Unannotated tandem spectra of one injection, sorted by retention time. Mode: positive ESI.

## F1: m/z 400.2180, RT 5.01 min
109.1021:100 199.0427:27 133.1028:20 156.9965:16 105.0706:16 155.0157:16 152.9997:16 107.0871:15 141.0026:13 127.1123:12 132.9592:10 167.0523:9 181.0311:9 197.0635:8

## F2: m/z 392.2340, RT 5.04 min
207.0689:100 109.1001:83 225.0782:80 102.0341:73 183.0686:44 153.0208:41 197.0828:37 139.0050:36 199.0985:32 165.0227:31 171.0688:28 165.0565:27 143.0000:26 183.0327:25

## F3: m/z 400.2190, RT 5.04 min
400.2164:100 187.1317:35 307.1544:32 127.1109:29 169.1218:18 109.1007:12 301.0728:11 367.1560:8 151.1111:7 359.0327:7 385.1652:5 308.1561:4 133.0992:4 377.0442:4

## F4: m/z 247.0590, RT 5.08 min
247.0621:100 219.0667:14 209.1162:13 220.0707:2 210.1194:1 232.0366:1 191.0734:1

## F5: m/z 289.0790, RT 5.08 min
231.0284:100 219.0646:82 228.0411:81 201.0539:69 229.0482:68 246.0514:50 159.0428:45 200.0459:45 145.0642:39 245.0435:38 256.0362:38 274.0467:36 173.0589:36 215.0695:35

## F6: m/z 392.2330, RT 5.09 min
207.0670:100 225.0763:95 109.1004:83 199.0987:77 183.0689:59 157.0509:55 117.0690:53 107.0852:51 143.0007:49 165.0190:47 175.0271:38 157.0163:35 165.0564:34 273.0332:31

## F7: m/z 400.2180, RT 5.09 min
400.2157:100 127.1113:33 187.1326:28 307.1536:26 359.0329:25 377.0435:16 169.1207:12 109.1003:12 301.0717:9 367.1568:7 368.1476:7 188.1341:5 350.1376:5 151.1091:5

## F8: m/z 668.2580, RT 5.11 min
492.2337:100 136.0630:61 190.0753:46 493.2340:29 474.2217:21 165.0567:13 282.1049:11 325.1493:10 191.0767:8 214.0760:8 307.1378:8 232.0864:8 137.0655:7 475.2234:7

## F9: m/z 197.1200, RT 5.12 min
197.1194:100 168.0791:61 167.0725:20 125.0605:18 106.9929:18 109.1025:15 137.0978:12 119.0860:9 173.0624:9 153.0562:8 169.0827:8 154.0996:7 125.0236:7 182.0949:4

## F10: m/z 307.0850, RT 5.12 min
219.0692:100 189.0564:15 159.0450:14 176.0488:14 247.0650:13 191.0721:12 220.0727:12 131.0510:11 204.0459:9 135.0467:8 187.0421:7 145.0666:7 117.0719:5 231.0680:5

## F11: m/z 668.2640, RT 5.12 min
136.0633:100 190.0744:75 297.0777:22 191.0770:18 214.0735:16 227.1098:15 165.0553:14 159.0825:11 199.1131:10 232.0838:10 282.0972:10 131.0856:9 189.0536:8 147.0797:8

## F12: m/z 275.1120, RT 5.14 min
115.0540:100 161.0597:99 145.0641:78 147.0445:68 189.0546:60 173.0595:53 190.0625:49 158.0365:46 117.0714:42 131.0496:37 128.0631:36 192.0424:31 175.0405:28 151.0388:26

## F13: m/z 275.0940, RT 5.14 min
275.0931:100 233.0827:14 247.0977:11 235.0606:11 234.0840:3 217.0851:2 259.0959:2 259.1337:2 219.0659:2 236.0653:2 248.1027:2 257.0965:1 257.0825:1 215.0671:1

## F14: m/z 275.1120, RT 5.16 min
158.0341:100 145.0658:81 191.0701:77 115.0539:77 173.0600:75 177.0538:68 151.0386:57 219.0670:50 129.0696:43 186.0320:42 201.0573:39 161.0619:39 189.0549:38 141.0711:36

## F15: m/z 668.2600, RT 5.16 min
668.2577:100 624.2674:19 625.2706:6 492.2247:5 626.2715:1 493.2272:1 474.2140:1

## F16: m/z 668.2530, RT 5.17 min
492.2206:100 136.0603:69 190.0705:43 493.2235:39 668.2510:26 474.2098:23 214.0704:17 232.0818:12 282.0973:11 494.2237:9 137.0604:8 165.0522:8 325.1405:7 475.2116:7

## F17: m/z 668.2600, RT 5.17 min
136.0601:100 190.0706:51 214.0704:23 199.1094:17 137.0593:14 232.0809:12 165.0526:11 191.0716:9 282.0959:9 131.0845:8 159.0778:8 119.0837:8 227.1048:7 255.1009:6

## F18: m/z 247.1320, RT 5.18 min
187.1093:100 247.1299:83 215.1047:68 173.0947:44 188.1132:14 136.0599:13 216.1088:9 229.1210:9 145.0995:8 174.0974:7 209.1116:7 147.0799:5 205.1226:5 189.0888:5

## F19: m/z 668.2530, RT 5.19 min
136.0622:100 190.0730:51 668.2565:30 214.0736:23 199.1125:22 232.0844:16 137.0619:15 227.1075:12 131.0856:10 165.0549:10 282.0994:9 159.0806:9 191.0746:8 133.1018:8

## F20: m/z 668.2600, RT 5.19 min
668.2625:100 624.2720:19 625.2747:7 492.2290:4 626.2787:1 136.0618:1 493.2295:1 606.2579:1 268.1062:1

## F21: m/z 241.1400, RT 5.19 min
241.1387:100 163.0192:44 197.1346:33 183.8407:30 143.0861:27 226.1030:26 197.0975:24 133.0998:23 175.0675:23 107.0886:22 215.0742:21 201.0518:20 197.0628:20 166.9678:19

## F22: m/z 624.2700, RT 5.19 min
492.2278:100 493.2309:37 136.0628:28 190.0744:24 474.2176:15 494.2370:6 325.1435:6 214.0739:5 475.2178:5 624.2681:5 301.1188:5 232.0833:5 191.0754:4 282.1021:4

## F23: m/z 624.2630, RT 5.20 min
136.0620:100 190.0729:60 214.0715:22 165.0551:15 232.0845:14 282.0994:14 199.1103:13 137.0632:12 492.2249:11 171.1167:9 159.0801:9 204.0890:7 229.1222:7 474.2146:7

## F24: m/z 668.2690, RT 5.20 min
624.2689:100 625.2715:38 492.2249:25 626.2750:6 493.2294:5 109.1011:5 102.0344:5 606.2584:3

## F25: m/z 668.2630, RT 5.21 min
492.2252:100 624.2679:66 493.2280:33 625.2701:29 668.2580:16 474.2134:13 136.0615:8 626.2729:7 190.0724:6 494.2296:6 268.1044:6 475.2167:4 606.2554:4 322.1141:2

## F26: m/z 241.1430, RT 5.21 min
136.0636:100 111.8991:32 201.0502:32 157.0705:31 129.0704:30 172.1102:29 142.9260:29 145.0613:28 128.0631:27 198.0691:25 159.0419:25 115.0531:24 184.0913:24 200.9744:23

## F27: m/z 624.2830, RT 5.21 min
136.0606:100 190.0708:49 214.0714:29 137.0600:21 199.1103:17 232.0806:17 165.0533:15 282.0965:11 131.0848:11 492.2222:11 227.1048:11 171.1144:8 191.0781:7 204.0844:7

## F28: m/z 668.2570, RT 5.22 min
492.2190:100 624.2595:66 493.2214:33 625.2630:30 668.2493:24 474.2079:11 136.0593:9 626.2643:7 494.2238:7 190.0693:6 268.1013:5 475.2109:4 102.0321:4 109.0992:3

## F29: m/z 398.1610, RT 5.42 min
398.1578:100 338.1366:37 366.1330:36 384.1394:27 380.1462:20 339.1374:16 368.1466:15 348.1228:11 382.1612:9 350.1314:9 340.1533:7 381.1325:7 381.1468:6 349.1178:5

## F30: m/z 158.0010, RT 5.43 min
102.0325:100 111.0183:79 110.0196:77 120.0227:55 112.0163:47 106.9903:35 130.0070:26 111.0399:22 125.9867:22 102.0116:18 109.1024:15 141.9581:15 115.0530:15 123.0455:11

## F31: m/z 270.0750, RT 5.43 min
270.0737:100 217.0246:2 233.0787:2 211.0891:1 229.0955:1 226.0275:1 231.0670:1 231.0603:1 244.0734:1 221.0364:1 229.0589:1 231.1014:1 241.1053:1 250.1051:1

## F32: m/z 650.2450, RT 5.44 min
474.2122:100 518.2222:32 475.2135:31 517.2166:18 282.0993:18 476.2189:7 519.2238:7 456.2102:6 606.2484:6 136.0608:5 214.0737:5 587.4780:5 606.2675:5 287.0563:4

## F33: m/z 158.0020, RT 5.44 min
102.0336:100 110.0197:79 111.0193:66 120.0233:52 125.9845:21 130.0045:14 141.9596:13 158.0016:12 112.0163:12 102.0134:12 113.9623:11 111.0400:10 143.0413:9 125.9911:8

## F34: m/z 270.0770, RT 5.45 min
227.0593:100 199.0633:19 270.0783:17 228.0618:14 171.0667:8 228.0414:4 170.0633:3 143.0747:3 155.0491:3 200.0517:2 226.0543:2 128.0636:2

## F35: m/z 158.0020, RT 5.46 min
102.0346:100 111.0207:56 110.0203:54 120.0227:30 125.9861:27 112.0181:22 130.0085:20 158.0026:16 102.0144:14 128.9516:13 113.9646:11 139.9875:11 106.9926:9 141.9591:8

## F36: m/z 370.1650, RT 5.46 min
352.1510:100 284.1268:89 370.1614:70 230.0796:61 324.1603:48 199.1125:37 334.1437:37 306.1446:33 307.1290:30 241.1203:27 324.1515:26 353.1531:23 227.1055:22 289.1168:21

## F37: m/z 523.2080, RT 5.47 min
208.0578:100 124.0370:56 199.1091:41 209.0601:19 131.0834:19 223.1094:18 251.1034:17 220.0566:17 143.0843:16 373.1318:16 195.0698:15 523.2038:15 221.0580:15 109.0625:13

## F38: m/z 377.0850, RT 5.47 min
377.0823:100 303.0826:12 359.0721:10 287.0511:3 111.0188:3 302.0744:3 102.0324:3 341.0610:2 360.0770:2 304.0859:2 110.0183:2 120.0219:2 313.0658:2 331.0809:2

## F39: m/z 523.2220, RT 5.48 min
208.0582:100 373.1346:47 480.1967:28 195.0748:16 491.1782:14 124.0380:14 481.1965:12 209.0607:10 374.1394:8 492.1796:6 330.1302:5 251.1054:5 505.1908:5 227.1042:5

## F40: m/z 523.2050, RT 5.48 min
208.0571:100 124.0373:55 195.0729:23 199.1083:17 523.1979:17 221.0527:15 171.0777:11 159.0773:10 223.1078:10 239.1015:10 209.0601:10 373.1328:10 220.0583:10 119.0842:10

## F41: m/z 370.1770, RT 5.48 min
352.1520:100 230.0787:23 334.1371:22 353.1497:22 334.1478:19 335.1249:18 356.1888:18 333.2041:16 354.1396:15 324.1576:15 331.0722:12 325.1594:12 205.0482:8 362.1845:8

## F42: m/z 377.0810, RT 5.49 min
313.0648:100 271.0551:64 287.0495:58 302.0725:45 285.0704:43 245.0396:43 341.0585:39 317.0589:34 315.0791:24 303.0782:24 314.0677:22 299.0494:21 359.0691:19 288.0521:14

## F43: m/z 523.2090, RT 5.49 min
208.0571:100 124.0370:37 195.0740:24 221.0533:18 199.1084:13 223.1074:12 220.0576:12 159.0788:12 209.0589:11 373.1333:9 195.1139:9 119.0834:9 251.1007:9 211.1076:8

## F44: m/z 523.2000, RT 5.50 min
124.0376:100 208.0565:47 143.0824:38 199.1080:38 159.0785:25 131.0829:23 171.1138:23 166.0750:23 119.0830:20 195.0750:20 211.1076:20 156.0905:19 105.0686:19 181.0986:17

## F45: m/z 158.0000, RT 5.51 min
106.9908:100 102.0327:73 158.0029:27 111.0385:24 123.0465:19 125.0017:14 130.0051:13 131.0846:9 114.0157:6 116.9736:5 133.1027:5 103.0298:5 120.0272:5 102.0111:4

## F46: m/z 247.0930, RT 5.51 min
205.0834:100 190.0600:53 247.0935:31 229.0829:31 204.0750:26 177.0886:20 206.0865:17 191.0636:7 161.0573:7 189.0517:6 211.0720:6 187.0726:5 230.0860:5 201.0886:4

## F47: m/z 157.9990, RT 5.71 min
106.9893:100 124.9990:22 157.9980:16 130.0040:9 114.9684:5 135.0775:3 107.9896:3 120.0233:3 107.9467:2 117.9564:2 120.0168:2

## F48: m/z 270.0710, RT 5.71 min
270.0691:100 227.0520:17 228.0560:3 242.0750:2 106.9887:2 255.0426:1 243.0725:1 244.0610:1 229.0560:1 227.1763:1 171.1098:1 185.0568:1 244.0341:1 107.0813:1

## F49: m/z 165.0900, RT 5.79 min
165.0887:100 111.0184:65 102.0325:64 110.0181:49 120.0219:40 125.9848:29 105.0693:29 115.0528:26 112.0170:24 158.0006:23 118.0654:20 128.9489:19 130.0031:18 102.0119:18

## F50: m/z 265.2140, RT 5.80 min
265.2144:100 205.1930:15 149.1309:10 109.1006:8 123.1153:6 121.0998:6 135.1149:5 107.0847:2 206.1967:2 163.1465:2 150.1343:1 243.0781:1 122.1039:1 111.1125:1

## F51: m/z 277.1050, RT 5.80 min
217.0472:100 219.0643:93 191.0683:61 231.0641:41 231.0995:33 227.0683:33 203.0679:27 205.0853:19 277.1032:19 259.0923:15 189.0535:15 218.0512:15 149.0216:13 246.0861:12

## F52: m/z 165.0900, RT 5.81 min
109.1021:100 165.0903:66 119.0835:49 154.0747:32 137.0952:31 122.0707:26 147.0772:24 115.0513:21 104.0622:19 109.0624:17 147.0206:13 148.0842:12 149.0918:12 117.0693:11

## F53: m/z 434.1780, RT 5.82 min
131.0865:100 129.0679:36 171.1169:29 159.0779:29 143.0855:29 119.0854:26 173.0981:23 197.0995:22 145.1002:22 171.0813:21 199.1152:17 133.0652:17 109.0304:16 211.0733:16

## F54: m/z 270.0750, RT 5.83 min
227.0551:100 199.0607:74 171.0651:59 143.0692:33 170.0566:31 142.0629:30 200.0636:17 228.0563:16 172.0682:13 115.0525:11 198.0538:10 105.0685:9 154.0605:5 128.0589:5

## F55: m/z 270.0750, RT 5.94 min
270.0771:100 227.0591:16 228.0653:2 242.0822:1 245.0806:1 199.0380:1 199.0616:1 246.0829:1 255.0545:1 171.0803:1 203.0725:1 178.0604:1 231.0621:1 214.0890:1

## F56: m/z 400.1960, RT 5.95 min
102.0343:100 156.0934:100 128.0622:83 143.0858:77 111.0199:65 110.0195:64 165.0695:63 184.0881:58 166.0767:55 141.0701:51 199.1109:50 171.0793:49 142.0761:48 119.0863:45

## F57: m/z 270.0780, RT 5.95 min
227.0609:100 228.0633:17 270.0798:15 199.0659:14 171.0711:8 242.0866:3 200.0682:3 229.0662:2

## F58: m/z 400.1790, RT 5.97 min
384.1457:100 368.1516:72 199.1126:63 386.1604:46 352.1544:36 227.1074:31 171.1165:28 350.1399:24 170.0447:23 385.1482:23 370.1644:23 197.0958:22 322.1456:22 243.1024:21

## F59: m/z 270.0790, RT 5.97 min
227.0596:100 270.0780:19 199.0653:17 228.0631:12 171.0691:7 143.0744:2 229.0652:2 242.0822:2

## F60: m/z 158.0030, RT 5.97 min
106.9926:100 158.0045:28 125.0025:19 130.0090:9 138.0342:5 105.0700:5 135.9471:4 102.0923:4 117.9582:4 114.9700:3 107.9954:3 116.9748:3 111.0261:3 156.0956:3

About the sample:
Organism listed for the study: Fungus from Brazilian amazon
MS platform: Xevo G2-S QTof
Method: Xevo G2-S QTof
Setting: Brazilian Amazon
Study: Metabolomic of Fungus from Brazilian amazon
Tags: Brazilian amazon
